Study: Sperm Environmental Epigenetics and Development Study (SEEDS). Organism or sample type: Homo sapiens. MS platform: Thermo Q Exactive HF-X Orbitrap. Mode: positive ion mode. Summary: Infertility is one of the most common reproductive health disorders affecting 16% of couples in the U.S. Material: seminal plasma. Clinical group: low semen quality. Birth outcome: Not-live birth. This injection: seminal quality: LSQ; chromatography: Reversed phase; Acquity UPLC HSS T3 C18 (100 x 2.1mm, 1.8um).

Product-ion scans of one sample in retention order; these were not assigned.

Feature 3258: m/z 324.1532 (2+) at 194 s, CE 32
> 70.0652=17.1
> 72.0809=26.2
> 84.0444=16.1
> 88.0393=17.4
> 102.0553=15.4
> 112.0872=15.7
> 115.0876=5.7
> 127.0868=17.7
> 130.0494=12.5
> 142.0860=13.2
> 148.0601=10.4
> 152.0709=5.5
> 157.1094=6.8
> 169.0981=7.5
> 170.0809=6.4
> 187.1082=100.0
> 188.1112=9.2
> 215.1024=7.6
> 239.1508=6.1
> 241.1314=7.3
> 259.0943=6.0
> 286.1534=6.9
> 295.1342=5.5
> 397.1852=5.5
> 415.1893=10.4
> 416.1830=8.5
> 433.2036=66.6
> 434.2123=11.6

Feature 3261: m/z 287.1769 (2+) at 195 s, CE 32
> 70.0652=13.4
> 84.0444=15.3
> 84.0805=5.1
> 86.0966=14.3
> 102.0551=4.9
> 110.0710=13.3
> 112.0865=5.2
> 115.0866=5.5
> 136.0755=17.5
> 152.5934=8.2
> 154.0602=3.9
> 165.0547=4.6
> 166.1142=5.9
> 175.1196=11.6
> 182.0820=3.7
> 195.1143=4.2
> 221.6298=8.0
> 222.1259=3.9
> 222.6560=6.4
> 225.6452=5.5
> 230.6347=57.3
> 231.1367=11.8
> 248.6435=7.6
> 257.1227=9.2
> 271.1789=4.9
> 278.1732=7.2
> 278.6645=6.2
> 287.1776=100.0

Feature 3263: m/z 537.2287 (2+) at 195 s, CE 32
> 84.0450=10.3
> 101.0710=15.4
> 157.0973=43.8
> 163.0724=8.8
> 167.0816=9.6
> 185.0925=46.9
> 216.0988=6.9
> 242.1171=12.1
> 244.0940=8.7
> 254.1127=6.0
> 260.1240=100.0
> 261.1250=7.3
> 295.1423=10.2
> 313.1541=6.3
> 347.1561=21.7
> 398.6639=13.9
> 407.6666=11.4
> 428.1769=21.7
> 433.6847=10.6
> 519.2122=6.2
> 519.7098=9.9
> 528.2181=14.6
> 528.7184=14.3
> 556.2409=12.4
> 727.2918=10.0
> 796.3215=10.4
> 797.3159=14.6
> 814.3303=15.3

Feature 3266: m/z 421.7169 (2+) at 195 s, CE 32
> 60.0446=6.1
> 70.0653=3.6
> 83.0599=3.3
> 84.0441=3.4
> 84.0807=8.5
> 93.0448=2.5
> 106.0497=7.2
> 110.0714=100.0
> 112.0872=2.5
> 120.0805=6.0
> 129.1021=8.3
> 130.0654=3.8
> 138.0660=3.3
> 175.1181=3.9
> 181.1081=4.8
> 253.0931=12.5
> 274.1180=2.9
> 286.1885=2.5
> 348.6649=2.7
> 357.6686=22.1
> 358.1747=6.7
> 412.7101=4.3
> 413.1988=4.8
> 421.7167=87.9
> 462.2449=5.2
> 577.2764=5.3
> 590.3397=8.9
> 705.3713=7.1

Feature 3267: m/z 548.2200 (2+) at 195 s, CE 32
> 84.0443=3.9
> 101.0713=6.8
> 105.0658=2.2
> 110.0710=3.7
> 157.0972=13.0
> 185.0921=11.3
> 260.1252=5.0
> 282.1063=2.5
> 295.1379=2.6
> 369.1370=2.7
> 381.1508=8.0
> 428.1763=4.6
> 539.2147=5.0
> 539.7100=8.1
> 540.2020=7.0
> 548.2186=100.0
> 650.2471=2.7
> 651.2401=5.3
> 652.2404=2.5
> 668.2599=12.6
> 669.2637=2.9
> 783.2888=6.6
> 808.3165=2.6
> 894.3289=2.5
> 911.3571=7.8
> 912.3484=2.4
> 998.3785=14.5
> 999.3741=5.5

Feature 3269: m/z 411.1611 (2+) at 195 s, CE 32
> 60.0449=4.6
> 70.0651=8.4
> 72.0807=4.6
> 84.0445=10.4
> 84.0806=8.4
> 101.0702=2.9
> 102.0550=4.0
> 105.0658=4.0
> 110.0716=22.6
> 113.0717=2.5
> 116.0706=4.0
> 129.1021=9.0
> 136.0752=4.7
> 155.0811=2.4
> 195.0816=2.4
> 196.0620=2.6
> 216.0971=2.8
> 276.1578=2.3
> 331.6355=2.4
> 340.6384=13.6
> 341.1348=2.7
> 367.6446=5.6
> 380.6554=3.8
> 386.2138=3.4
> 389.1663=100.0
> 389.6666=28.5
> 508.1978=3.0
> 755.3406=3.3

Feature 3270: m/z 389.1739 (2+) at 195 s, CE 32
> 70.0653=15.2
> 84.0447=20.8
> 84.0807=38.3
> 97.0282=9.6
> 102.0548=15.0
> 107.0495=40.0
> 110.0717=76.6
> 119.0492=10.5
> 129.1027=22.9
> 130.0505=8.9
> 136.0757=100.0
> 148.0593=11.2
> 167.0918=14.6
> 178.0618=8.7
> 195.0883=19.2
> 261.1233=8.2
> 297.6400=18.1
> 329.1535=28.2
> 329.6596=8.6
> 341.1518=23.4
> 350.1591=19.0
> 356.1587=35.1
> 356.6546=11.2
> 362.1605=17.6
> 362.6638=11.5
> 371.1615=36.8
> 371.6657=19.2
> 380.1736=15.2

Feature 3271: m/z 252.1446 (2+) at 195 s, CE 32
> 69.0699=13.8
> 70.0288=7.9
> 81.0444=3.3
> 84.0444=20.7
> 84.0806=13.1
> 86.0964=18.8
> 102.0548=9.0
> 109.0396=28.3
> 110.0720=3.8
> 120.0808=100.0
> 129.1026=17.7
> 136.0744=6.6
> 137.0803=5.0
> 155.0420=12.7
> 209.0935=4.8
> 211.6231=22.4
> 212.1237=3.6
> 216.0848=5.5
> 220.1364=3.7
> 224.1010=8.8
> 226.1189=10.7
> 234.0956=6.5
> 237.9081=4.5
> 302.7848=6.1
> 319.1322=3.5
> 337.1502=5.1
> 354.1761=12.4
> 371.2047=4.7

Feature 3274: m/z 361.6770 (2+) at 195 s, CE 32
> 70.0651=18.1
> 72.0805=9.4
> 84.0442=19.5
> 84.0809=54.2
> 86.0964=17.0
> 88.0393=15.5
> 101.0711=7.2
> 102.0547=10.1
> 110.0715=58.4
> 115.1582=6.9
> 120.0806=100.0
> 129.1024=43.0
> 130.0509=7.3
> 133.0611=33.1
> 140.0683=12.0
> 147.0777=8.8
> 177.1043=7.0
> 181.8651=6.8
> 183.1127=10.1
> 199.1046=8.6
> 201.1226=57.9
> 205.0979=8.7
> 210.1124=11.3
> 215.7075=7.7
> 229.1190=15.0
> 361.6765=11.9
> 429.1828=7.6
> 575.2704=12.8

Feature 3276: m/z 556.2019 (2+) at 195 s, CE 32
> 84.0442=10.7
> 84.0810=11.5
> 101.0712=6.6
> 110.0717=25.8
> 116.2979=6.1
> 129.1023=10.8
> 157.1004=9.1
> 547.2157=10.4
> 547.6965=12.3
> 556.2014=100.0
> 859.4294=8.7

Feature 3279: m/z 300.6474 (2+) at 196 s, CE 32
> 55.0546=15.1
> 56.0494=19.6
> 72.0810=86.8
> 84.0442=58.8
> 84.0811=100.0
> 102.0545=17.9
> 110.0717=67.7
> 128.0705=22.1
> 129.1015=19.4
> 130.0507=40.0
> 130.0865=56.6
> 136.0759=66.1
> 147.0467=13.7
> 147.0759=67.9
> 147.1130=31.5
> 183.1129=12.3
> 196.0956=14.0
> 213.1236=19.8
> 266.0190=17.6
> 282.0514=82.6
> 283.0506=49.1
> 284.0378=19.2
> 285.0308=15.8
> 291.1559=15.5
> 310.1384=54.5
> 361.5096=20.1
> 361.8419=15.2
> 400.2007=19.1

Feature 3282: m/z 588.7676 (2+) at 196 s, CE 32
> 84.0444=5.5
> 84.0809=5.9
> 101.0714=5.0
> 105.0660=38.4
> 110.0714=32.1
> 129.1021=12.3
> 136.0738=4.6
> 164.0347=4.9
> 167.0926=7.9
> 181.0607=15.6
> 195.0869=8.8
> 199.0711=7.7
> 200.1041=5.3
> 216.0979=47.6
> 266.1618=6.5
> 276.1557=11.9
> 287.1341=8.2
> 413.2110=6.4
> 470.2335=7.1
> 481.2206=4.8
> 562.2466=6.5
> 580.2549=4.5
> 588.7686=100.0
> 633.3008=7.5
> 762.3383=5.3
> 890.4009=5.0
> 961.4410=16.2
> 962.4311=7.8

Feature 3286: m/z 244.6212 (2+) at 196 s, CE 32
> 61.0156=6.6
> 61.0223=8.9
> 86.0957=15.8
> 110.0721=20.4
> 113.0346=10.7
> 124.0358=8.6
> 127.0620=8.8
> 132.1019=7.7
> 143.0307=12.2
> 156.0766=19.6
> 161.5975=4.9
> 195.0867=10.7
> 213.0988=30.6
> 214.0509=5.3
> 226.0682=100.0
> 227.0739=6.9
> 230.1384=9.1

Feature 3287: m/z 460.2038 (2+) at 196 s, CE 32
> 70.0651=13.0
> 72.0812=26.0
> 74.0602=29.6
> 84.0444=59.9
> 84.0813=32.0
> 86.0966=15.2
> 101.0710=16.8
> 102.0548=72.1
> 110.0715=28.4
> 129.1017=68.5
> 130.0500=26.5
> 168.0674=10.7
> 203.1030=15.9
> 240.1362=17.4
> 259.0936=24.6
> 262.1408=29.7
> 336.1877=11.7
> 344.7036=12.4
> 355.1590=32.4
> 373.1740=21.3
> 390.1980=15.8
> 395.6817=16.0
> 402.7207=21.5
> 415.2365=12.4
> 450.7294=28.1
> 451.2312=100.0
> 451.7283=22.3
> 661.3094=19.8

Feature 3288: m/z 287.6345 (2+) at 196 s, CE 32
> 60.0559=23.7
> 70.0652=91.4
> 84.0448=16.4
> 84.0806=8.3
> 86.0966=21.3
> 110.0716=31.0
> 112.0870=31.3
> 136.0758=46.0
> 152.5917=23.1
> 157.1086=10.8
> 158.0926=8.6
> 165.0551=12.1
> 175.1194=100.0
> 182.0815=10.1
> 195.1145=12.9
> 221.6294=11.0
> 222.6570=8.8
> 228.1720=14.9
> 229.1568=27.9
> 230.6352=76.1
> 231.1364=18.0
> 248.6479=9.0
> 257.1250=28.4
> 257.6332=9.1
> 270.0619=15.4
> 271.1768=56.2
> 304.1747=8.1
> 332.1711=9.6

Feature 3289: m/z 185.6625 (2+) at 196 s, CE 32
> 58.0656=3.4
> 84.0444=36.1
> 84.0807=7.7
> 85.0760=7.0
> 86.0966=12.4
> 96.0447=5.6
> 97.0283=3.3
> 98.0605=6.5
> 106.9645=5.1
> 112.1120=40.9
> 124.0402=3.5
> 126.0550=100.0
> 129.1030=14.0
> 129.1379=11.0
> 130.9818=3.7
> 138.0549=37.5
> 140.0033=3.3
> 140.0708=3.1
> 140.1074=4.5
> 144.0652=32.5
> 144.9968=11.4
> 152.9692=3.6
> 158.0145=3.0
> 158.1180=27.2
> 168.0665=11.5
> 170.9962=6.7
> 171.9954=8.1
> 203.9405=5.2

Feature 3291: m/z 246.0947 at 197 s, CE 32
> 55.9347=3.7
> 84.0808=3.5
> 85.0279=3.1
> 86.0970=9.2
> 126.0527=100.0
> 131.0573=5.4
> 132.1022=3.2
> 140.1065=3.5
> 143.0317=27.7
> 156.0640=6.7
> 166.0871=3.4
> 182.1177=11.6
> 183.9120=27.5
> 185.9276=3.4
> 187.1091=3.1
> 199.9433=4.4
> 200.1282=34.5
> 201.9223=7.6
> 203.9383=3.4
> 212.0933=4.7
> 213.9225=7.9
> 213.9608=4.5
> 217.9508=8.9
> 218.1371=5.2
> 227.9391=8.5
> 228.1234=28.2
> 229.1188=3.2
> 246.0923=76.3

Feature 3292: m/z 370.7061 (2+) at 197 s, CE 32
> 70.0649=12.1
> 84.0437=9.4
> 84.0808=25.4
> 85.0753=17.6
> 86.0964=26.4
> 87.0557=15.5
> 88.0388=6.0
> 110.0714=100.0
> 112.1120=33.8
> 129.1031=28.0
> 129.1388=35.9
> 155.0913=11.5
> 156.0768=5.6
> 158.1178=6.2
> 213.2068=11.6
> 242.1858=45.2
> 249.0965=9.3
> 266.1257=15.6
> 296.1534=7.1
> 296.6458=8.3
> 305.1497=6.5
> 305.6512=6.2
> 314.1615=12.4
> 348.1927=7.7
> 353.1827=8.9
> 362.1891=8.4
> 370.7062=65.4
> 495.2649=5.5

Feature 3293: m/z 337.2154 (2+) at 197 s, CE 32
> 60.0557=11.5
> 70.0651=23.7
> 72.0801=17.6
> 84.0433=14.0
> 84.0807=100.0
> 86.0955=11.3
> 110.0723=25.5
> 112.0857=15.4
> 114.1035=31.2
> 129.1025=43.7
> 147.1136=11.4
> 158.0905=9.0
> 173.1387=11.5
> 186.1221=8.0
> 198.1123=8.7
> 203.1478=15.3
> 204.1322=20.8
> 218.8668=8.5
> 247.1389=11.3
> 258.8593=7.6
> 264.0645=14.4
> 302.7758=6.9
> 315.1700=10.5
> 319.1609=35.9
> 322.9122=8.8
> 328.7037=28.4
> 432.2442=10.8
> 545.3250=13.3

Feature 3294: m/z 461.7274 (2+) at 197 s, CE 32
> 72.0808=47.4
> 84.0444=14.1
> 84.0809=30.0
> 86.0960=4.4
> 101.0707=8.6
> 102.0546=9.9
> 110.0717=22.9
> 129.1020=42.2
> 130.0495=5.8
> 145.0602=10.0
> 147.0754=5.3
> 159.1124=7.7
> 163.0714=100.0
> 187.1087=8.7
> 212.1022=4.9
> 216.1351=12.3
> 216.9525=5.3
> 240.0945=4.9
> 322.1579=7.1
> 324.1148=5.6
> 327.1669=7.1
> 406.6948=4.4
> 415.2099=7.1
> 424.2186=6.2
> 473.2350=5.7
> 643.3098=6.1
> 742.3561=4.9
> 760.3713=10.7

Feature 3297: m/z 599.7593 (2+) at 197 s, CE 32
> 84.0812=16.7
> 101.0715=2.9
> 105.0662=17.8
> 110.0714=19.5
> 129.1024=19.8
> 181.0621=3.2
> 216.0988=12.7
> 276.1563=5.5
> 352.1392=2.9
> 492.2090=4.1
> 508.2257=7.0
> 526.2315=14.0
> 526.7332=5.2
> 538.2290=5.7
> 566.2135=3.8
> 573.2456=3.0
> 582.2487=2.9
> 590.7455=4.4
> 591.2466=3.9
> 599.7607=100.0
> 655.2744=2.7
> 758.3038=3.0
> 784.3123=3.1
> 836.3673=3.5
> 895.3702=8.5
> 923.3635=5.4
> 983.4201=8.9
> 984.4316=2.7

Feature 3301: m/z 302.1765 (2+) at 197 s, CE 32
> 84.0443=23.9
> 84.0810=20.0
> 86.0965=100.0
> 88.0393=4.9
> 101.0712=9.2
> 110.0714=6.5
> 129.1023=54.5
> 132.1016=15.6
> 139.0887=5.4
> 140.0712=8.8
> 182.0784=6.1
> 184.1083=8.3
> 185.0962=4.8
> 212.1013=8.0
> 230.1514=5.8
> 236.6300=8.4
> 262.1480=6.0
> 270.1696=7.6
> 270.6611=6.1
> 271.1531=6.7
> 284.0504=8.5
> 293.1717=50.3
> 293.6720=19.2
> 341.1802=11.8
> 437.2155=7.5
> 455.2239=18.6
> 456.2090=19.3
> 472.2542=5.7

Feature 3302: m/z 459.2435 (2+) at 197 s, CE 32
> 70.0650=8.3
> 74.0602=13.9
> 84.0448=11.0
> 84.0808=5.3
> 86.0961=6.9
> 102.0551=5.7
> 110.0716=12.6
> 112.0870=3.5
> 115.0876=4.1
> 129.1030=6.7
> 133.0610=2.8
> 156.0765=4.3
> 168.0641=3.4
> 203.1028=8.2
> 231.0975=4.4
> 271.1610=3.9
> 335.6880=6.1
> 336.6767=3.6
> 344.1999=7.1
> 345.6772=3.5
> 402.2222=11.0
> 402.7225=2.8
> 414.7393=5.1
> 415.2393=2.8
> 442.2192=2.4
> 450.7311=41.2
> 451.2305=13.9
> 459.2437=100.0

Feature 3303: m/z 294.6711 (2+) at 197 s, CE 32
> 55.0546=8.3
> 72.0809=100.0
> 84.0804=11.5
> 86.0964=10.7
> 129.1024=36.0
> 132.1029=6.3
> 158.1181=5.9
> 182.1198=6.1
> 198.1134=4.1
> 200.1274=12.2
> 210.1137=4.8
> 212.1280=13.3
> 222.1242=4.9
> 228.1245=21.5
> 230.1386=20.6
> 239.1498=14.3
> 240.1332=15.0
> 246.1332=11.2
> 248.1505=6.0
> 258.1338=22.1
> 276.1440=73.4
> 277.1488=9.3
> 294.6728=12.2
> 355.1609=7.7
> 361.2111=7.2
> 471.2578=8.3
> 472.2401=13.4
> 489.2690=9.9

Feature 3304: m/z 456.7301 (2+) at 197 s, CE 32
> 70.0652=3.8
> 74.0600=14.4
> 84.0444=7.5
> 86.0965=7.5
> 101.0707=4.3
> 102.0554=4.5
> 110.0714=62.1
> 112.0876=4.4
> 115.0864=2.9
> 140.0703=5.9
> 156.0769=70.2
> 157.0795=3.0
> 168.0650=3.0
> 185.0917=4.0
> 203.1026=13.6
> 231.0979=9.3
> 286.1510=2.9
> 341.6865=6.9
> 433.7238=3.6
> 447.7249=5.1
> 448.2173=3.1
> 456.7303=100.0
> 516.2433=5.9
> 644.3028=5.0
> 682.3636=4.2
> 729.3842=5.5
> 757.3845=9.6
> 758.3831=2.8

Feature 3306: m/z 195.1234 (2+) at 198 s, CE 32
> 69.0700=7.9
> 84.0445=28.9
> 84.0808=27.9
> 84.9595=2.1
> 86.0964=67.0
> 87.0998=2.7
> 102.0549=4.8
> 105.9346=5.3
> 106.5735=5.0
> 120.5710=3.3
> 129.1023=100.0
> 130.1055=5.3
> 132.1023=3.8
> 139.0873=4.0
> 147.1123=2.2
> 149.9615=9.8
> 163.1151=13.7
> 163.6152=2.9
> 186.1180=2.4
> 222.1243=7.6
> 240.1340=16.7
> 243.1714=2.8
> 257.1609=6.4
> 260.1976=5.3

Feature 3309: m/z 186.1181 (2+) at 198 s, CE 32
> 69.0700=7.7
> 84.0445=41.6
> 84.0809=33.3
> 85.0758=2.4
> 86.0965=60.3
> 87.0998=2.3
> 96.0443=2.0
> 98.0605=3.1
> 106.5734=6.0
> 112.1122=11.2
> 120.5714=2.5
> 126.0551=40.4
> 129.1024=100.0
> 129.1384=3.6
> 130.1054=4.7
> 132.1016=2.6
> 138.0549=16.0
> 139.0872=2.9
> 144.0656=13.5
> 158.1177=8.4
> 163.1151=2.9
> 168.0653=5.7
> 171.9966=2.1
> 172.9924=8.1
> 195.1140=2.1
> 222.1237=6.7
> 240.1335=10.0
> 257.1601=3.7

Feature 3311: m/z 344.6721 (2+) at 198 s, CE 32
> 70.0652=6.6
> 84.0446=3.6
> 86.0965=31.6
> 87.0550=3.4
> 88.0396=8.4
> 110.0714=5.7
> 112.0867=3.8
> 141.1023=8.3
> 156.1020=7.2
> 158.0935=4.1
> 165.0551=3.7
> 172.0723=4.0
> 175.1191=8.0
> 183.1129=8.6
> 201.1234=100.0
> 202.1267=7.9
> 229.1191=8.8
> 272.1361=4.9
> 280.1170=5.8
> 287.1588=3.9
> 301.1628=4.9
> 308.1144=8.5
> 326.1213=14.3
> 327.1428=3.4
> 403.2042=4.9
> 443.2017=4.4
> 460.2262=63.3
> 461.2313=9.9

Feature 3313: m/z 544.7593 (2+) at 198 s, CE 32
> 84.0444=11.6
> 84.0808=10.1
> 101.0710=17.6
> 110.0714=54.1
> 120.0809=55.0
> 129.1022=18.1
> 156.0770=3.5
> 177.1020=4.9
> 205.0974=5.9
> 221.1016=3.8
> 222.1254=3.8
> 239.1101=9.6
> 240.1368=5.4
> 257.1225=11.0
> 333.1575=3.8
> 471.2297=13.2
> 471.7304=4.9
> 485.2309=10.4
> 485.7319=3.9
> 494.2328=5.6
> 535.7535=20.3
> 536.2524=13.4
> 536.7475=3.6
> 544.7596=100.0
> 576.2772=3.5
> 628.2687=4.5
> 756.3718=3.7
> 832.3984=3.7

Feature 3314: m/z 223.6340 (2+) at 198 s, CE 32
> 56.2567=3.5
> 56.2632=2.7
> 70.0652=8.8
> 84.0445=23.9
> 85.0471=4.9
> 86.0599=3.0
> 86.0959=4.3
> 87.0991=2.8
> 112.0876=3.8
> 166.1134=3.0
> 166.6139=7.9
> 175.1175=3.0
> 188.0916=4.9
> 191.0020=4.1
> 193.6327=4.7
> 206.1024=20.9
> 206.9871=3.4
> 207.0324=100.0
> 208.0323=22.7
> 209.0116=28.6
> 210.0121=6.7
> 221.6297=5.8
> 222.1319=10.1
> 226.0434=97.4
> 227.0220=36.7
> 228.0203=7.9
> 249.1465=2.7
> 278.6728=8.0
